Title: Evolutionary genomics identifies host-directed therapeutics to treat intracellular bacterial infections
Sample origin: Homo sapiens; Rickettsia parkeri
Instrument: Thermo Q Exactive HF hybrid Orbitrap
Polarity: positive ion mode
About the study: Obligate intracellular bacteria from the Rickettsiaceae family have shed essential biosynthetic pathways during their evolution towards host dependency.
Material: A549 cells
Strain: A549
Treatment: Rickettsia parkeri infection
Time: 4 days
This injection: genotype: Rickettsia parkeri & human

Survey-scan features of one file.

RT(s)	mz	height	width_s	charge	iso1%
486	403.168	4.1e5	2	-	-
486	588.324	3.3e5	3	-	-
486	359.203	3.2e5	4	-	-
486	205.068	2.9e5	3	-	-
486	330.139	2.8e5	3	-	-
486	198.087	1.1e6	3	-	-
486	555.251	7.3e5	3	1	34
486	209.089	7.2e5	5	-	-
486	797.434	3.3e5	3	-	-
486	699.414	3.2e5	6	1	51
486	319.073	3.0e5	3	-	-
486	205.025	2.9e5	6	-	-
486	232.129	2.8e5	2	-	-
486	295.129	2.3e5	2	-	-
487	642.369	8.7e5	6	2	63
487	389.239	6.9e5	4	1	22
487	361.244	4.7e5	5	-	-
487	268.126	3.8e5	3	-	-
487	142.948	1.1e6	15	-	-
487	246.145	1.0e6	3	-	-
487	653.360	6.5e5	5	2	58
487	77.039	3.9e5	3	-	-
487	291.142	2.4e5	5	-	-
488	433.745	6.9e5	4	2	45
489	214.105	2.9e5	15	-	-
489	281.113	2.4e5	3	-	-
489	327.080	1.8e6	3	1	12
489	349.062	8.2e5	3	1	12
489	148.060	5.7e5	3	-	-
489	371.043	4.2e5	3	1	13
489	447.038	2.3e5	3	-	-
489	196.159	2.3e5	14	-	-
490	64.016	2.2e6	7	-	-
490	350.210	6.8e5	5	2	44
490	61.040	6.1e5	12	-	-
490	300.084	2.7e5	3	-	-
490	216.170	2.5e5	10	-	-
490	292.176	1.6e6	3	2	32
490	114.066	1.1e6	3	-	-
490	185.100	8.2e5	3	-	-
490	127.123	6.4e5	4	-	-
490	419.243	3.9e5	6	-	-
490	583.345	3.1e5	4	1	34
490	207.082	3.2e5	3	-	-
491	100.076	1.9e6	2	-	-
491	74.096	1.2e6	5	-	-
491	164.930	9.6e5	9	-	-
491	260.172	6.7e5	3	1	11
491	350.219	5.9e5	4	1	21
491	226.951	4.9e5	4	-	-
491	200.176	2.1e6	4	1	13
491	260.160	7.9e5	5	1	14
491	184.058	5.9e5	5	-	-
491	83.060	4.6e5	8	-	-
491	588.292	2.9e5	2	2	45
491	158.964	2.7e5	5	-	-
491	262.907	2.4e5	9	-	-
492	118.061	6.8e5	3	-	-
492	225.157	4.0e5	3	-	-
492	193.064	2.8e5	5	-	-
492	83.060	6.0e5	4	-	-
493	74.060	1.8e6	1	-	-
493	263.074	4.3e5	5	-	-
493	77.039	3.6e5	7	-	-
493	331.197	2.7e5	4	-	-
493	239.100	2.2e6	4	1	10
493	189.123	1.6e6	3	1	9
493	359.265	1.6e6	3	1	17
493	197.090	1.4e6	3	1	8
493	457.244	7.3e5	3	1	22
493	134.097	6.5e5	3	-	-
493	186.149	5.9e5	3	1	10
493	515.218	4.7e5	5	1	27
493	206.102	3.4e5	4	-	-
493	283.988	3.2e5	4	-	-
493	231.055	2.5e5	3	-	-
494	122.081	2.7e6	12	-	-
494	164.029	2.2e6	4	1	6
494	114.066	1.3e6	7	-	-
494	246.145	1.1e6	3	1	12
494	389.214	6.9e5	3	-	-
494	268.127	5.0e5	3	-	-
494	305.069	4.9e5	3	-	-
494	292.127	3.2e5	6	-	-
494	217.587	2.4e5	4	-	-
494	142.047	1.1e6	2	-	-
494	318.166	6.0e5	3	1	12
494	84.044	4.3e5	5	-	-
494	340.148	3.5e5	3	-	-
494	329.218	3.5e5	4	-	-
494	738.696	2.5e5	3	3	82
494	360.206	2.4e5	3	-	-
495	205.118	7.9e5	3	-	-
495	579.296	5.4e5	3	1	38
495	382.245	4.4e5	3	-	-
495	373.281	3.7e5	3	-	-
495	70.065	3.0e5	5	-	-
495	555.361	2.4e5	7	1	36
495	298.004	2.4e5	5	-	-
495	406.132	2.7e6	3	1	17
